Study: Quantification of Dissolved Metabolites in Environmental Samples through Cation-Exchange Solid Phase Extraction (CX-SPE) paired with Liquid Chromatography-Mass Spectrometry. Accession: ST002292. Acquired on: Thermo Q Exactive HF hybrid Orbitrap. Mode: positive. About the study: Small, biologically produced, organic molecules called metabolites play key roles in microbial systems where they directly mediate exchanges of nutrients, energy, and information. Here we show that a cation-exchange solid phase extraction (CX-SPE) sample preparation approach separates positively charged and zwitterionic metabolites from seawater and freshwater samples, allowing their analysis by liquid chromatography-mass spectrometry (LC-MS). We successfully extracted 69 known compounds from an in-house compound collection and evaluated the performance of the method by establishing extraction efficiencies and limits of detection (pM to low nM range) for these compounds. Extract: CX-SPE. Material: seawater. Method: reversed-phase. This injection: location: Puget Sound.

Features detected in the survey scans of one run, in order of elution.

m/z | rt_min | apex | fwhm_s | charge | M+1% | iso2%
252.244 | 8.44 | 1.4e5 | 11 | - | - | -
193.159 | 8.44 | 1.2e5 | 8 | - | - | -
239.107 | 8.44 | 8.9e4 | 3 | - | - | -
251.107 | 8.45 | 2.9e5 | 3 | 1 | 17 | -
269.118 | 8.45 | 1.9e5 | 3 | 1 | 20 | -
223.112 | 8.45 | 1.1e5 | 3 | - | - | -
119.090 | 8.45 | 6.5e4 | 185 | - | - | -
229.199 | 8.45 | 3.1e5 | 9 | - | - | -
285.149 | 8.45 | 6.7e4 | 3 | - | - | -
245.118 | 8.46 | 7.0e4 | 8 | - | - | -
211.076 | 8.46 | 3.7e5 | 3 | 1 | 15 | -
319.133 | 8.46 | 1.3e5 | 6 | 1 | 23 | -
102.028 | 8.47 | 1.1e5 | 8 | - | - | -
354.170 | 8.47 | 7.0e4 | 4 | - | - | -
253.086 | 8.47 | 6.6e4 | 5 | - | - | -
168.010 | 8.48 | 8.7e4 | 333 | - | - | -
102.092 | 8.49 | 1.5e5 | 3 | - | - | -
281.118 | 8.49 | 7.0e4 | 7 | - | - | -
104.532 | 8.50 | 8.5e4 | 59 | - | - | -
412.176 | 8.50 | 6.4e4 | 4 | - | - | -
331.133 | 8.51 | 1.3e5 | 3 | 1 | 28 | -
470.233 | 8.51 | 8.2e4 | 6 | - | - | -
228.105 | 8.51 | 7.5e4 | 5 | - | - | -
172.170 | 8.52 | 4.0e5 | 3 | 1 | 11 | -
201.560 | 8.53 | 8.8e4 | 9 | - | - | -
255.102 | 8.54 | 2.0e5 | 4 | 1 | 19 | -
102.092 | 8.54 | 1.5e5 | 3 | - | - | -
208.568 | 8.54 | 6.2e4 | 5 | - | - | -
237.091 | 8.54 | 2.7e5 | 3 | 1 | 20 | -
191.107 | 8.54 | 1.6e5 | 6 | - | - | -
284.041 | 8.56 | 3.4e5 | 13 | 1 | 14 | -
94.546 | 8.56 | 1.4e5 | 12 | - | - | -
271.003 | 8.56 | 1.3e5 | 9 | - | - | -
246.149 | 8.56 | 7.8e4 | 3 | - | - | -
323.222 | 8.58 | 6.5e4 | 5 | - | - | -
376.270 | 8.59 | 2.2e5 | 4 | 1 | 19 | -
311.186 | 8.59 | 1.4e5 | 8 | - | - | -
247.133 | 8.59 | 1.0e5 | 4 | - | - | -
295.227 | 8.59 | 2.1e5 | 5 | 1 | 23 | -
277.217 | 8.59 | 1.0e5 | 5 | 1 | 21 | -
217.123 | 8.59 | 6.9e4 | 6 | - | - | -
273.149 | 8.59 | 6.8e4 | 7 | - | - | -
245.175 | 8.60 | 2.7e5 | 3 | 1 | 14 | -
203.605 | 8.60 | 1.2e5 | 3 | 2 | 20 | -
365.175 | 8.60 | 1.0e5 | 3 | - | - | -
227.164 | 8.60 | 9.7e4 | 3 | - | - | -
259.133 | 8.60 | 7.7e4 | 9 | - | - | -
102.041 | 8.61 | 1.2e5 | 14 | - | - | -
183.091 | 8.61 | 1.1e5 | 3 | - | - | -
216.097 | 8.62 | 1.4e5 | 71 | - | - | -
335.128 | 8.62 | 8.0e4 | 4 | - | - | -
241.086 | 8.62 | 7.3e4 | 34 | - | - | -
94.546 | 8.64 | 1.0e5 | 4 | - | - | -
450.140 | 8.64 | 2.9e5 | 4 | 1 | 26 | -
102.092 | 8.64 | 1.7e5 | 5 | - | - | -
455.095 | 8.64 | 9.4e4 | 4 | - | - | -
478.172 | 8.65 | 1.4e5 | 4 | 1 | 28 | -
201.589 | 8.65 | 7.1e4 | 3 | - | - | -
102.027 | 8.65 | 1.2e5 | 3 | - | - | -
351.217 | 8.65 | 6.5e4 | 4 | - | - | -
111.021 | 8.66 | 3.9e5 | 11 | - | - | -
142.034 | 8.67 | 1.8e5 | 242 | - | - | -
129.979 | 8.68 | 7.4e4 | 78 | - | - | -
277.180 | 8.68 | 7.2e4 | 4 | - | - | -
470.233 | 8.69 | 6.9e4 | 4 | - | - | -
277.084 | 8.70 | 3.3e5 | 3 | 1 | 19 | -
375.102 | 8.70 | 2.5e5 | 3 | 1 | 19 | -
188.055 | 8.70 | 2.4e5 | 3 | 2 | 24 | -
343.296 | 8.70 | 1.5e5 | 4 | - | - | -
183.081 | 8.70 | 8.8e4 | 4 | - | - | -
319.133 | 8.70 | 7.8e4 | 4 | - | - | -
238.123 | 8.70 | 6.6e4 | 2 | - | - | -
380.081 | 8.70 | 2.0e5 | 3 | 1 | 22 | -
300.160 | 8.70 | 1.3e5 | 2 | - | - | -
194.554 | 8.70 | 1.0e5 | 3 | - | - | -
200.579 | 8.70 | 7.1e4 | 2 | - | - | -
209.060 | 8.70 | 6.6e4 | 3 | - | - | -
222.895 | 8.73 | 6.2e4 | 19 | - | - | -
297.243 | 8.73 | 3.6e5 | 3 | 1 | 20 | -
245.118 | 8.73 | 8.0e4 | 5 | - | - | -
227.136 | 8.74 | 3.7e5 | 3 | 2 | 24 | -
279.232 | 8.74 | 2.9e5 | 3 | 1 | 23 | -
355.246 | 8.74 | 1.2e5 | 3 | - | - | -
315.253 | 8.74 | 1.2e5 | 3 | - | - | -
206.622 | 8.74 | 7.2e4 | 3 | - | - | -
199.081 | 8.74 | 6.3e4 | 4 | - | - | -
167.070 | 8.76 | 4.1e5 | 5 | 1 | 10 | -
373.086 | 8.76 | 1.4e5 | 3 | - | - | -
292.191 | 8.76 | 1.2e5 | 3 | - | - | -
149.060 | 8.76 | 1.1e5 | 5 | - | - | -
141.014 | 8.76 | 9.8e4 | 334 | - | - | -
269.118 | 8.76 | 7.0e4 | 4 | - | - | -
207.560 | 8.76 | 3.2e5 | 3 | 2 | 27 | -
335.128 | 8.76 | 1.3e5 | 3 | - | - | -
426.207 | 8.77 | 6.3e4 | 4 | - | - | -
102.092 | 8.77 | 1.4e5 | 1 | - | - | -
314.212 | 8.78 | 1.6e5 | 3 | 1 | 19 | -
95.050 | 8.78 | 4.1e5 | 7 | - | - | -
353.215 | 8.78 | 9.5e4 | 3 | - | - | -
102.028 | 8.78 | 9.2e4 | 4 | - | - | -
156.984 | 8.79 | 3.9e5 | 393 | - | - | -
102.092 | 8.80 | 1.5e5 | 1 | - | - | -
165.070 | 8.80 | 7.2e4 | 63 | - | - | -
188.564 | 8.82 | 3.9e5 | 16 | - | - | -
399.211 | 8.82 | 1.5e5 | 3 | 1 | 27 | -
102.092 | 8.83 | 1.4e5 | 3 | - | - | -
308.259 | 8.83 | 1.2e5 | 11 | 1 | 26 | -
94.546 | 8.84 | 1.3e5 | 3 | - | - | -
331.191 | 8.84 | 1.4e5 | 4 | 1 | 22 | -
158.981 | 8.84 | 1.3e5 | 319 | - | - | -
230.248 | 8.85 | 1.3e5 | 7 | - | - | -
194.554 | 8.86 | 8.3e4 | 4 | - | - | -
271.133 | 8.86 | 7.9e4 | 3 | - | - | -
442.202 | 8.89 | 6.7e4 | 4 | - | - | -
251.107 | 8.90 | 9.3e4 | 3 | - | - | -
261.058 | 8.90 | 8.5e4 | 2 | - | - | -
269.118 | 8.91 | 1.9e5 | 3 | 1 | 18 | -
102.092 | 8.91 | 1.5e5 | 3 | - | - | -
95.050 | 8.91 | 3.9e5 | 14 | - | - | -
195.994 | 8.91 | 9.3e4 | 203 | - | - | -
111.021 | 8.92 | 4.4e5 | 33 | - | - | -
239.107 | 8.92 | 1.2e5 | 3 | - | - | -
315.190 | 8.92 | 1.1e5 | 4 | - | - | -
339.153 | 8.93 | 1.8e5 | 7 | - | - | -
390.155 | 8.93 | 6.3e4 | 7 | - | - | -
192.096 | 8.94 | 2.8e5 | 3 | 1 | 10 | -
193.102 | 8.94 | 1.1e5 | 3 | - | - | -
135.097 | 8.95 | 3.5e5 | 3 | 1 | 13 | -
102.092 | 8.95 | 1.5e5 | 8 | - | - | -
359.243 | 8.95 | 1.4e5 | 3 | 1 | 22 | -
313.179 | 8.95 | 1.0e5 | 3 | - | - | -
362.124 | 8.95 | 9.9e4 | 7 | - | - | -
207.175 | 8.96 | 1.4e5 | 4 | - | - | -
433.184 | 8.96 | 7.7e4 | 9 | - | - | -
207.607 | 8.97 | 8.7e4 | 5 | 2 | 40 | -
474.210 | 8.97 | 3.5e5 | 9 | 1 | 26 | -
187.094 | 8.97 | 6.6e4 | 5 | - | - | -
219.117 | 8.98 | 2.4e5 | 3 | 1 | 16 | -
202.070 | 8.98 | 3.6e5 | 3 | 2 | 24 | -
319.133 | 8.98 | 2.6e5 | 4 | 1 | 23 | -
328.191 | 8.98 | 1.2e5 | 3 | - | - | -
305.115 | 8.99 | 1.5e5 | 3 | 1 | 16 | -
222.584 | 8.99 | 1.0e5 | 4 | - | - | -
172.043 | 8.99 | 7.4e4 | 3 | - | - | -
215.583 | 8.99 | 1.0e5 | 3 | - | - | -
273.163 | 8.99 | 7.6e4 | 3 | - | - | -
105.034 | 9.01 | 1.1e5 | 3 | - | - | -
208.058 | 9.01 | 9.3e4 | 3 | - | - | -
209.077 | 9.02 | 1.3e5 | 17 | - | - | -
155.994 | 9.02 | 1.3e5 | 314 | - | - | -
437.044 | 9.03 | 8.9e4 | 9 | 1 | 29 | -
318.281 | 9.03 | 7.9e4 | 4 | - | - | -
348.160 | 9.03 | 7.2e4 | 8 | - | - | -
255.102 | 9.05 | 1.4e5 | 3 | 1 | 21 | -
227.201 | 9.05 | 6.2e4 | 9 | - | - | -
94.546 | 9.06 | 1.3e5 | 6 | - | - | -
184.003 | 9.06 | 1.2e5 | 375 | - | - | -
295.133 | 9.06 | 7.2e4 | 5 | - | - | -
255.196 | 9.07 | 7.2e4 | 5 | - | - | -
196.152 | 9.07 | 7.0e4 | 13 | - | - | -
209.190 | 9.08 | 1.7e5 | 5 | 1 | 17 | -
208.615 | 9.08 | 1.0e5 | 4 | 2 | 36 | -
272.259 | 9.08 | 9.1e4 | 8 | - | - | -
102.041 | 9.08 | 1.1e5 | 23 | - | - | -
426.207 | 9.09 | 7.3e4 | 3 | 1 | 30 | -
281.117 | 9.10 | 1.5e5 | 3 | 1 | 20 | -
272.222 | 9.10 | 1.4e5 | 3 | - | - | -
263.107 | 9.10 | 9.9e4 | 3 | - | - | -
254.212 | 9.10 | 6.9e4 | 3 | - | - | -
102.092 | 9.12 | 1.6e5 | 4 | - | - | -
440.063 | 9.13 | 8.0e4 | 3 | - | - | -
460.212 | 9.14 | 1.2e5 | 3 | 1 | 32 | -
167.549 | 9.14 | 1.3e5 | 17 | - | - | -
188.564 | 9.15 | 3.8e5 | 7 | - | - | -
95.050 | 9.15 | 3.5e5 | 8 | - | - | -
111.537 | 9.15 | 9.5e4 | 33 | - | - | -
101.980 | 9.15 | 7.4e4 | 5 | - | - | -
261.149 | 9.16 | 2.1e5 | 3 | - | - | -
340.156 | 9.16 | 8.9e4 | 4 | - | - | -
287.164 | 9.16 | 7.7e4 | 4 | - | - | -
234.185 | 9.16 | 7.6e4 | 6 | - | - | -
339.153 | 9.17 | 4.4e5 | 4 | - | - | -
102.028 | 9.17 | 1.1e5 | 10 | - | - | -
188.564 | 9.18 | 3.6e5 | 4 | - | - | -
295.191 | 9.18 | 1.8e5 | 4 | - | - | -
289.176 | 9.18 | 1.1e5 | 5 | - | - | -
334.234 | 9.18 | 7.8e4 | 4 | - | - | -
318.301 | 9.18 | 7.4e4 | 3 | - | - | -
448.218 | 9.18 | 3.5e5 | 3 | 1 | 22 | -
440.171 | 9.18 | 1.9e5 | 5 | 1 | 27 | -
431.192 | 9.18 | 1.5e5 | 3 | 1 | 24 | -
331.133 | 9.19 | 2.7e5 | 6 | 1 | 24 | -
476.250 | 9.19 | 1.8e5 | 3 | - | - | -
453.174 | 9.20 | 1.3e5 | 3 | - | - | -
372.160 | 9.20 | 7.3e4 | 3 | - | - | -
199.988 | 9.22 | 1.8e5 | 26 | - | - | -
171.006 | 9.22 | 2.6e5 | 376 | - | - | -
253.086 | 9.22 | 8.7e4 | 5 | - | - | -
217.123 | 9.26 | 9.4e4 | 4 | - | - | -
102.028 | 9.26 | 9.1e4 | 7 | - | - | -
437.044 | 9.26 | 7.1e4 | 4 | 1 | 44 | 36
95.050 | 9.26 | 3.1e5 | 2 | - | - | -
276.102 | 9.27 | 7.0e4 | 3 | - | - | -
460.270 | 9.28 | 6.8e4 | 4 | - | - | -
460.195 | 9.29 | 1.5e5 | 6 | 1 | 29 | -
102.092 | 9.30 | 1.6e5 | 3 | - | - | -
102.041 | 9.30 | 1.0e5 | 22 | - | - | -
348.217 | 9.31 | 6.8e4 | 3 | - | - | -
209.077 | 9.32 | 1.2e5 | 20 | - | - | -
95.050 | 9.33 | 3.0e5 | 4 | - | - | -
111.021 | 9.33 | 4.0e5 | 16 | - | - | -
94.546 | 9.33 | 1.3e5 | 10 | - | - | -
102.092 | 9.34 | 1.5e5 | 4 | - | - | -
274.036 | 9.35 | 7.1e4 | 5 | - | - | -
214.253 | 9.35 | 6.7e4 | 10 | - | - | -
304.191 | 9.35 | 1.7e5 | 4 | 1 | 20 | -
498.177 | 9.35 | 1.1e5 | 5 | 1 | 40 | -
361.144 | 9.35 | 6.5e4 | 5 | - | - | -
418.238 | 9.36 | 7.4e4 | 5 | 1 | 36 | -
253.123 | 9.37 | 2.2e5 | 3 | 1 | 19 | -
348.217 | 9.40 | 3.8e5 | 3 | 1 | 22 | -
237.128 | 9.40 | 2.7e5 | 3 | 1 | 22 | -
222.584 | 9.40 | 1.5e5 | 3 | 2 | 28 | -
242.177 | 9.40 | 1.3e5 | 9 | - | - | -
376.249 | 9.40 | 6.6e4 | 3 | - | - | -
305.115 | 9.41 | 1.1e5 | 3 | - | - | -
328.191 | 9.41 | 9.3e4 | 3 | - | - | -
170.097 | 9.41 | 3.6e5 | 4 | 1 | 14 | -
102.092 | 9.41 | 1.4e5 | 3 | - | - | -
288.254 | 9.42 | 2.6e5 | 4 | 1 | 20 | -
331.191 | 9.43 | 7.1e4 | 5 | - | - | -
279.232 | 9.43 | 6.4e4 | 5 | - | - | -
278.248 | 9.43 | 2.7e5 | 10 | 1 | 22 | -
392.244 | 9.44 | 3.4e5 | 3 | 1 | 30 | -
301.180 | 9.44 | 2.5e5 | 3 | 1 | 22 | -
437.175 | 9.44 | 1.1e5 | 4 | 1 | 44 | -
102.092 | 9.45 | 1.5e5 | 2 | - | - | -
472.212 | 9.45 | 1.2e5 | 4 | 1 | 37 | -
489.230 | 9.46 | 1.2e5 | 6 | - | - | -
336.254 | 9.46 | 7.0e4 | 21 | - | - | -
447.199 | 9.47 | 8.5e4 | 7 | 1 | 35 | -
113.036 | 9.47 | 7.1e4 | 6 | - | - | -
488.226 | 9.48 | 3.5e5 | 6 | - | - | -
436.270 | 9.48 | 1.4e5 | 3 | - | - | -
410.052 | 9.48 | 1.2e5 | 4 | 1 | 30 | -
102.028 | 9.48 | 9.8e4 | 8 | - | - | -
265.180 | 9.49 | 1.2e5 | 3 | - | - | -
410.160 | 9.49 | 8.7e4 | 3 | - | - | -
332.041 | 9.50 | 6.9e4 | 3 | - | - | -
102.092 | 9.51 | 1.5e5 | 6 | - | - | -
480.296 | 9.51 | 7.5e4 | 3 | - | - | -
167.549 | 9.52 | 1.4e5 | 63 | - | - | -
103.038 | 9.52 | 1.3e5 | 317 | - | - | -
524.323 | 9.53 | 7.7e4 | 3 | - | - | -
315.196 | 9.53 | 1.7e5 | 5 | 1 | 21 | -
242.121 | 9.53 | 6.4e4 | 3 | - | - | -
223.064 | 9.54 | 2.1e5 | 3 | - | - | -
337.075 | 9.54 | 8.9e4 | 3 | - | - | -
267.091 | 9.54 | 1.6e5 | 3 | 2 | 31 | -
297.083 | 9.54 | 1.0e5 | 3 | - | - | -
568.349 | 9.54 | 8.7e4 | 3 | 1 | 36 | -
259.133 | 9.54 | 7.3e4 | 3 | - | - | -
197.537 | 9.54 | 6.5e4 | 3 | - | - | -
430.202 | 9.55 | 2.7e5 | 4 | 1 | 30 | -
94.546 | 9.55 | 1.3e5 | 7 | - | - | -
214.253 | 9.55 | 9.6e4 | 4 | - | - | -
109.042 | 9.55 | 7.9e4 | 127 | - | - | -
218.050 | 9.55 | 7.3e4 | 3 | - | - | -
135.081 | 9.55 | 1.0e5 | 3 | - | - | -
486.266 | 9.55 | 6.3e4 | 3 | - | - | -
514.317 | 9.56 | 4.0e5 | 3 | 1 | 32 | -
247.596 | 9.56 | 2.0e5 | 3 | 2 | 32 | -
268.110 | 9.56 | 2.0e5 | 3 | 2 | 34 | -
281.139 | 9.56 | 1.5e5 | 3 | - | - | -
152.036 | 9.56 | 8.6e4 | 279 | - | - | -
612.375 | 9.56 | 8.6e4 | 3 | - | - | -
119.086 | 9.57 | 2.1e5 | 3 | - | - | -
488.099 | 9.57 | 6.8e4 | 4 | - | - | -
453.168 | 9.57 | 1.2e5 | 3 | - | - | -
303.196 | 9.57 | 1.1e5 | 4 | - | - | -
297.243 | 9.57 | 8.2e4 | 4 | - | - | -
102.092 | 9.58 | 1.6e5 | 2 | - | - | -
656.402 | 9.58 | 6.9e4 | 3 | - | - | -
95.050 | 9.58 | 3.0e5 | 10 | - | - | -
265.123 | 9.59 | 6.4e4 | 4 | - | - | -
283.133 | 9.60 | 1.1e5 | 4 | 1 | 26 | -
251.165 | 9.60 | 8.3e4 | 3 | - | - | -
166.065 | 9.60 | 1.5e5 | 366 | - | - | -
352.155 | 9.61 | 1.2e5 | 4 | 1 | 26 | -
231.138 | 9.61 | 7.2e4 | 5 | - | - | -
380.186 | 9.61 | 6.2e4 | 4 | - | - | -
277.217 | 9.62 | 9.9e4 | 6 | - | - | -
329.215 | 9.62 | 8.6e4 | 10 | - | - | -
219.113 | 9.62 | 3.0e5 | 3 | 1 | 14 | -
534.256 | 9.63 | 2.3e5 | 3 | 1 | 26 | -
297.073 | 9.64 | 1.9e5 | 5 | - | - | -
517.229 | 9.64 | 1.1e5 | 3 | - | - | -
106.029 | 9.64 | 1.1e5 | 148 | - | - | -
539.211 | 9.64 | 9.2e4 | 3 | - | - | -
562.287 | 9.64 | 7.3e4 | 3 | 1 | 36 | -
101.980 | 9.65 | 6.7e4 | 2 | - | - | -
188.564 | 9.65 | 3.4e5 | 15 | - | - | -
102.092 | 9.65 | 1.6e5 | 2 | - | - | -
327.159 | 9.65 | 1.5e5 | 3 | 1 | 23 | -
162.547 | 9.65 | 8.9e4 | 212 | - | - | -
317.212 | 9.66 | 3.6e5 | 4 | - | - | -
359.128 | 9.67 | 7.7e4 | 5 | - | - | -
275.164 | 9.68 | 8.5e4 | 3 | - | - | -
295.227 | 9.68 | 8.1e4 | 8 | - | - | -
488.208 | 9.68 | 7.1e4 | 4 | 1 | 32 | -
102.027 | 9.68 | 9.8e4 | 11 | - | - | -
468.166 | 9.68 | 9.4e4 | 4 | - | - | -
355.238 | 9.70 | 3.2e5 | 3 | 1 | 23 | -
281.248 | 9.70 | 1.4e5 | 3 | - | - | -
209.077 | 9.70 | 1.3e5 | 35 | - | - | -
404.265 | 9.70 | 1.3e5 | 8 | 1 | 24 | -
474.211 | 9.70 | 4.1e5 | 5 | 1 | 25 | -
299.258 | 9.70 | 1.4e5 | 3 | - | - | -
219.138 | 9.70 | 1.1e5 | 3 | - | - | -
256.227 | 9.71 | 1.0e5 | 7 | - | - | -
280.210 | 9.71 | 6.4e4 | 5 | - | - | -
308.280 | 9.71 | 3.9e5 | 3 | 1 | 16 | -
291.253 | 9.71 | 2.1e5 | 3 | 1 | 21 | -
102.092 | 9.71 | 1.5e5 | 2 | - | - | -
313.235 | 9.71 | 1.2e5 | 3 | - | - | -
336.311 | 9.71 | 1.0e5 | 3 | - | - | -
433.184 | 9.71 | 7.9e4 | 6 | - | - | -
410.160 | 9.72 | 8.3e4 | 7 | 1 | 40 | -
218.065 | 9.72 | 6.4e4 | 2 | - | - | -
279.207 | 9.72 | 3.5e5 | 4 | - | - | -
360.181 | 9.72 | 3.0e5 | 3 | 1 | 17 | -
332.150 | 9.72 | 2.2e5 | 4 | 1 | 19 | -
315.123 | 9.72 | 1.9e5 | 3 | 1 | 22 | -
488.099 | 9.73 | 1.0e5 | 6 | - | - | -
91.030 | 9.73 | 1.2e5 | 90 | - | - | -
430.202 | 9.74 | 1.9e5 | 4 | 1 | 36 | -
188.564 | 9.74 | 3.1e5 | 4 | - | - | -
267.091 | 9.74 | 6.9e4 | 3 | - | - | -
335.280 | 9.75 | 3.5e5 | 3 | 1 | 15 | -
357.261 | 9.75 | 1.3e5 | 3 | - | - | -
380.338 | 9.75 | 9.2e4 | 3 | - | - | -
472.213 | 9.75 | 6.5e4 | 3 | - | - | -
239.623 | 9.76 | 2.7e5 | 3 | 2 | 23 | -
124.041 | 9.76 | 1.1e5 | 4 | - | - | -
230.248 | 9.76 | 8.2e4 | 4 | - | - | -
437.175 | 9.76 | 7.7e4 | 3 | 1 | 34 | -
199.988 | 9.77 | 1.7e5 | 21 | - | - | -
379.306 | 9.77 | 1.8e5 | 3 | 1 | 22 | -
297.243 | 9.77 | 1.7e5 | 3 | 1 | 25 | -
356.280 | 9.77 | 1.0e5 | 3 | - | - | -
332.280 | 9.78 | 2.5e5 | 3 | 1 | 18 | -
279.232 | 9.78 | 1.9e5 | 3 | 1 | 17 | -
315.253 | 9.78 | 1.7e5 | 3 | 1 | 23 | -
401.288 | 9.78 | 1.7e5 | 3 | - | - | -
281.118 | 9.78 | 1.2e5 | 3 | - | - | -
337.235 | 9.78 | 8.4e4 | 3 | - | - | -
218.130 | 9.78 | 1.2e5 | 3 | - | - | -
440.359 | 9.79 | 4.0e5 | 3 | 1 | 22 | -
331.231 | 9.80 | 3.2e5 | 8 | - | - | -
287.201 | 9.80 | 6.3e4 | 4 | - | - | -
188.564 | 9.80 | 3.2e5 | 5 | - | - | -
484.385 | 9.81 | 1.4e5 | 3 | - | - | -
94.546 | 9.81 | 1.4e5 | 8 | - | - | -
219.138 | 9.81 | 1.2e5 | 2 | - | - | -
299.034 | 9.81 | 9.0e4 | 5 | - | - | -
239.107 | 9.82 | 3.0e5 | 3 | 1 | 21 | -
299.258 | 9.82 | 1.7e5 | 3 | 1 | 21 | -
281.248 | 9.82 | 8.1e4 | 3 | - | - | -
162.985 | 9.82 | 7.9e4 | 253 | - | - | -
528.411 | 9.82 | 9.4e4 | 2 | - | - | -
303.232 | 9.82 | 7.8e4 | 4 | - | - | -
102.092 | 9.84 | 1.6e5 | 2 | - | - | -
267.172 | 9.85 | 8.2e4 | 4 | - | - | -
102.092 | 9.86 | 1.3e5 | 1 | - | - | -
352.155 | 9.86 | 7.0e4 | 8 | - | - | -
102.027 | 9.86 | 9.8e4 | 6 | - | - | -
263.107 | 9.87 | 2.3e5 | 4 | 1 | 18 | -
281.118 | 9.87 | 2.1e5 | 3 | 1 | 22 | -
124.041 | 9.89 | 1.4e5 | 19 | - | - | -
200.201 | 9.89 | 1.3e5 | 3 | - | - | -
313.180 | 9.89 | 1.2e5 | 4 | 1 | 27 | -
273.091 | 9.89 | 6.8e4 | 4 | - | - | -
442.202 | 9.90 | 1.8e5 | 4 | - | - | -
503.245 | 9.90 | 7.2e4 | 6 | - | - | -
470.233 | 9.90 | 8.2e4 | 4 | 1 | 28 | -
188.564 | 9.91 | 3.2e5 | 7 | - | - | -
218.130 | 9.91 | 6.8e4 | 7 | - | - | -
443.205 | 9.91 | 6.5e4 | 4 | - | - | -
468.166 | 9.92 | 7.9e4 | 4 | - | - | -
461.215 | 9.92 | 7.3e4 | 6 | - | - | -
371.093 | 9.92 | 4.6e5 | 9 | 1 | 24 | -
502.242 | 9.92 | 2.3e5 | 6 | - | - | -
267.091 | 9.92 | 6.2e4 | 4 | - | - | -
95.050 | 9.93 | 2.6e5 | 16 | - | - | -
374.254 | 9.93 | 6.4e4 | 4 | - | - | -
430.202 | 9.94 | 2.9e5 | 4 | 1 | 27 | -
239.623 | 9.95 | 8.0e4 | 12 | - | - | -
315.253 | 9.95 | 1.3e5 | 6 | 1 | 22 | -
167.994 | 9.96 | 1.7e5 | 12 | - | - | -
274.036 | 9.97 | 3.2e5 | 4 | 1 | 16 | -
